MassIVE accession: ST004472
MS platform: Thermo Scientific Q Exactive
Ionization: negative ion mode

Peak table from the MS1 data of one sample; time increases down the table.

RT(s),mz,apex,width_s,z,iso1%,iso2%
887,822.981,3.2e5,14,1,20,-
887,639.955,2.9e5,11,-,-,-
887,576.972,2.2e5,14,-,-,-
887,171.139,2.2e5,12,-,-,-
887,636.018,2.1e5,4,-,-,-
887,203.032,1.6e5,12,-,-,-
887,595.491,1.6e5,25,-,-,-
887,927.467,9.1e4,11,-,-,-
887,425.004,8.5e4,19,-,-,-
888,740.978,2.8e5,22,-,-,-
888,306.198,1.8e5,30,-,-,-
888,763.963,8.9e4,12,-,-,-
888,505.472,7.5e4,14,-,-,-
888,705.985,6.9e4,12,-,-,-
889,710.479,3.3e5,23,-,-,-
889,904.984,2.9e5,17,-,-,-
889,196.994,2.4e5,7,-,-,-
889,927.968,2.2e5,15,-,-,-
889,224.999,2.0e5,6,-,-,-
889,282.975,1.9e5,10,-,-,-
889,262.877,1.5e5,18,-,-,-
889,331.000,1.5e5,10,-,-,-
889,486.006,1.4e5,12,-,-,-
889,374.013,1.4e5,29,-,-,-
891,157.011,3.8e5,10,-,-,-
891,635.991,3.6e5,21,-,-,-
891,673.027,3.2e5,24,-,-,-
891,717.017,3.0e5,27,-,-,-
891,141.196,2.7e5,17,-,-,-
891,628.477,2.6e5,19,-,-,-
891,140.008,1.8e5,14,-,-,-
891,72.072,5.7e4,10,-,-,-
892,892.026,4.1e5,18,-,-,-
892,837.996,4.0e5,13,-,-,-
892,905.009,3.6e5,22,-,-,-
892,633.538,2.8e5,11,-,-,-
892,676.993,2.7e5,18,-,-,-
892,389.005,8.8e4,25,-,-,-
892,364.979,8.6e4,27,-,-,-
892,263.149,8.1e4,17,-,-,-
894,280.978,3.0e5,20,-,-,-
894,803.961,2.0e5,15,-,-,-
894,715.650,1.7e5,11,-,-,-
894,632.521,1.2e5,14,-,-,-
894,662.998,8.8e4,11,-,-,-
894,318.068,7.9e4,15,-,-,-
894,446.063,6.6e4,18,-,-,-
895,703.010,3.8e5,11,2,63,-
895,140.985,3.4e5,29,-,-,-
895,701.022,2.3e5,11,-,-,-
895,390.000,2.2e5,13,-,-,-
895,209.999,1.9e5,8,-,-,-
895,412.991,1.9e5,12,-,-,-
895,125.993,1.7e5,6,-,-,-
895,633.978,9.0e4,18,-,-,-
895,586.998,8.5e4,14,-,-,-
896,955.985,4.2e5,17,1,20,-
896,537.016,4.1e5,25,-,-,-
896,616.997,3.6e5,7,-,-,-
896,822.981,3.3e5,8,-,-,-
896,985.508,3.0e5,17,-,-,-
896,874.485,2.9e5,18,-,-,-
896,141.123,2.4e5,26,-,-,-
896,456.017,2.0e5,8,-,-,-
896,344.812,1.9e5,27,-,-,-
896,292.003,1.9e5,7,-,-,-
896,996.987,1.9e5,14,-,-,-
896,504.996,1.8e5,11,-,-,-
896,526.987,9.5e4,24,-,-,-
896,469.707,9.5e4,23,-,-,-
896,180.932,9.1e4,30,-,-,-
896,140.976,7.3e4,12,-,-,-
896,304.966,6.9e4,8,-,-,-
898,217.003,2.8e5,6,-,-,-
898,755.993,2.7e5,11,-,-,-
898,292.011,2.0e5,12,-,-,-
898,149.055,2.0e5,12,-,-,-
898,340.989,6.9e4,21,-,-,-
899,781.003,4.0e5,7,-,-,-
899,605.016,2.5e5,10,-,-,-
899,444.984,2.2e5,13,-,-,-
899,714.428,2.1e5,14,-,-,-
899,494.995,2.1e5,18,-,-,-
899,101.061,2.1e5,12,-,-,-
899,669.979,1.9e5,8,-,-,-
899,82.002,1.3e5,12,-,-,-
899,636.018,9.8e4,12,-,-,-
899,962.550,9.6e4,9,-,-,-
899,505.767,8.0e4,15,-,-,-
900,718.046,3.5e5,13,-,-,-
900,632.527,3.4e5,20,-,-,-
900,362.981,3.1e5,25,-,-,-
900,446.981,8.6e4,9,-,-,-
902,897.496,3.7e5,31,-,-,-
902,691.186,2.2e5,22,-,-,-
902,826.517,2.0e5,21,-,-,-
902,122.033,1.9e5,7,-,-,-
902,563.514,9.9e4,17,-,-,-
902,974.529,8.6e4,9,-,-,-
902,85.595,8.5e4,27,-,-,-
